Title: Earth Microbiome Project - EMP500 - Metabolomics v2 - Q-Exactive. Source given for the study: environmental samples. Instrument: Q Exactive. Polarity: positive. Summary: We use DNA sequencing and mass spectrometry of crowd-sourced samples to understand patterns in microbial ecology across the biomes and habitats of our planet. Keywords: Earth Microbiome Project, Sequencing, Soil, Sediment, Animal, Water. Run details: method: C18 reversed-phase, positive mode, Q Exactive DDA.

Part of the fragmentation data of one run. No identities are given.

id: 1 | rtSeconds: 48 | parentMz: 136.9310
Peak m/z  Relative intensity
57.9294  36
81.0698  53
91.0541  58
118.9202  48
136.9314  100
END

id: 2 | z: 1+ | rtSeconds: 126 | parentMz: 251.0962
Peak m/z  Relative intensity
210.0697  26
232.9284  6
251.0958  100
END

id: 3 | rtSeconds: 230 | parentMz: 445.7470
Peak m/z  Relative intensity
73.9309  15
86.0962  15
98.0963  16
103.0697  16
251.9756  19
311.1877  16
371.0429  16
383.9964  17
416.3156  24
445.7470  100
END

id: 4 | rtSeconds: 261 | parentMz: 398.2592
Peak m/z  Relative intensity
65.0200  3
83.8705  4
102.9931  4
181.8247  4
398.2596  100
END

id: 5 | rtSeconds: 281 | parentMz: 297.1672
Peak m/z  Relative intensity
69.0701  9
81.0699  19
95.0854  12
109.1013  8
120.8562  6
121.1011  9
123.1170  9
135.1163  9
279.2319  12
297.1653  100
END

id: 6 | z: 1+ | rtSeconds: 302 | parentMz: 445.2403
Peak m/z  Relative intensity
59.0347  3
81.0697  6
93.0696  5
95.0855  9
97.1328  4
121.1010  6
143.0864  4
176.8965  5
198.8445  4
212.2638  5
251.1806  6
269.1900  13
287.2004  10
337.8816  5
383.2963  8
427.2844  8
445.2412  100
END

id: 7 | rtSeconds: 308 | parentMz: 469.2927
Peak m/z  Relative intensity
73.0434  7
93.0701  8
95.0854  11
109.1014  8
132.8866  8
169.1155  7
179.0338  13
336.3036  7
355.1899  10
356.2619  8
368.4545  7
370.0879  7
469.2877  100
END

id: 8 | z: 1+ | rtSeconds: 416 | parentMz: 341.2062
Peak m/z  Relative intensity
53.9628  4
57.0702  8
95.0857  8
109.1011  10
119.0860  6
151.1124  5
151.1477  5
159.1177  6
170.9510  7
175.0784  5
191.1794  14
264.7101  6
323.2124  8
323.2710  7
341.2065  100
END

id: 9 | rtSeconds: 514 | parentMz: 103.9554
Peak m/z  Relative intensity
58.0656  11
60.0811  2
62.9294  100
END

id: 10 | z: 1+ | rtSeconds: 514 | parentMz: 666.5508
Peak m/z  Relative intensity
55.0547  12
73.0650  100
145.1221  15
END

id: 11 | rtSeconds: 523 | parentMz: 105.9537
Peak m/z  Relative intensity
64.9276  100
65.0264  13
66.0341  6
END

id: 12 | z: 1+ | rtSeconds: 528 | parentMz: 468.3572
Peak m/z  Relative intensity
50.0369  3
161.9013  4
186.0649  12
305.2809  10
468.3572  100
END

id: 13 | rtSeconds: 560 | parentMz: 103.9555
Peak m/z  Relative intensity
50.6289  4
51.9245  4
62.9295  100
78.2435  4
END

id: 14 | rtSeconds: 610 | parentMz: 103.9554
Peak m/z  Relative intensity
52.6254  4
54.1322  4
62.9294  100
74.7788  5
91.1693  5
END

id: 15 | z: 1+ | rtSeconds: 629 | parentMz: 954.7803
Peak m/z  Relative intensity
55.0546  13
73.0651  100
145.1221  16
395.8927  7
END

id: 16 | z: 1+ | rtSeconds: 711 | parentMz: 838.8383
Peak m/z  Relative intensity
53.0812  3
90.9765  31
144.0801  4
158.9638  48
226.9516  100
270.9926  5
362.9264  15
430.9120  10
END

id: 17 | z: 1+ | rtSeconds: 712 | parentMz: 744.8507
Peak m/z  Relative intensity
64.9777  41
78.8922  6
90.9768  8
138.1002  8
200.9521  100
336.9271  20
349.9295  8
718.2316  8
END

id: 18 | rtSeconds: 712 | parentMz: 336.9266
Peak m/z  Relative intensity
64.9777  100
90.9765  4
200.9517  13
307.6822  2
308.8974  2
END

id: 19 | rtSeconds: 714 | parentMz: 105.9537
Peak m/z  Relative intensity
60.9869  6
64.9276  100
65.0264  3
78.9972  14
97.0076  76
99.0033  8
END

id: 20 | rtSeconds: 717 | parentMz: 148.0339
Peak m/z  Relative intensity
56.9652  6
62.9361  8
64.9277  24
65.9408  16
68.0848  5
97.0075  12
97.9489  5
105.9539  6
107.0603  10
120.9647  42
121.9726  12
123.9641  74
124.0149  100
124.9683  59
124.9770  11
125.0185  85
130.0284  19
138.9567  12
142.0254  10
142.9882  8
143.0288  12
END

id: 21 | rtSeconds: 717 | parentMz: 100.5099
Peak m/z  Relative intensity
57.9352  32
58.9431  14
59.0608  7
59.9306  100
72.9373  29
75.9455  14
89.0019  33
90.9476  14
93.9559  11
98.0072  20
98.9614  3
END

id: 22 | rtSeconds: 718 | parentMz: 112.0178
Peak m/z  Relative intensity
70.9420  88
71.9404  7
79.9965  2
88.0042  12
88.9523  46
89.0019  100
97.0094  4
98.0071  48
106.9628  9
107.0124  2
END

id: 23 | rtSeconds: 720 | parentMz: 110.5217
Peak m/z  Relative intensity
72.9373  5
77.9989  15
87.0040  100
88.0041  18
90.9476  3
96.0092  7
97.0094  8
END

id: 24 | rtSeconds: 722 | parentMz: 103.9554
Peak m/z  Relative intensity
60.9868  7
62.9294  41
78.9971  16
97.0076  100
99.0032  9
END

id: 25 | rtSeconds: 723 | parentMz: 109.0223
Peak m/z  Relative intensity
67.9351  51
68.9429  3
70.9419  2
72.9373  12
74.9978  3
77.0012  10
77.9988  12
85.9454  2
86.0064  80
87.0040  100
88.9522  2
90.9476  7
95.0116  7
96.0092  9
END

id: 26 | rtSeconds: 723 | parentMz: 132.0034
Peak m/z  Relative intensity
62.9294  13
72.9373  100
73.0285  4
88.0042  48
89.0019  19
90.9032  22
90.9476  47
97.0094  24
98.0071  10
99.0032  21
108.9140  2
108.9581  9
113.9636  59
115.9639  8
117.9593  3
121.9660  12
122.0191  43
END

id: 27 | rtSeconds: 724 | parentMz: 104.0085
Peak m/z  Relative intensity
60.9868  8
62.9294  38
78.9971  19
97.0075  100
99.0032  8
END

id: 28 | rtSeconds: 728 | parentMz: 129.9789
Peak m/z  Relative intensity
70.9421  6
77.9989  11
86.0064  5
87.0041  100
88.9525  11
96.0093  13
97.0076  6
106.9630  3
111.9682  5
113.9636  27
129.9789  2
END

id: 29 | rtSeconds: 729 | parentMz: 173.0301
Peak m/z  Relative intensity
90.9031  8
99.0032  11
104.0086  3
113.9638  3
122.0192  62
131.9296  6
131.9740  6
132.0034  14
149.9402  24
149.9860  4
150.0141  100
167.9507  3
END

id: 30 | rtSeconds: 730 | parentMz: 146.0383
Peak m/z  Relative intensity
62.9293  10
64.9275  12
97.0076  18
105.9536  9
118.9672  13
119.9751  7
121.9660  28
122.0190  100
122.9707  23
123.0228  64
123.9642  70
124.0146  28
END

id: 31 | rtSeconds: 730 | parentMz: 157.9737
Peak m/z  Relative intensity
55.8960  2
55.9349  3
74.9379  4
75.9355  4
78.9971  7
92.9476  4
97.0076  36
106.9919  35
111.9682  8
115.9641  8
116.9610  5
117.9592  6
125.0024  100
129.9792  6
134.9718  6
END
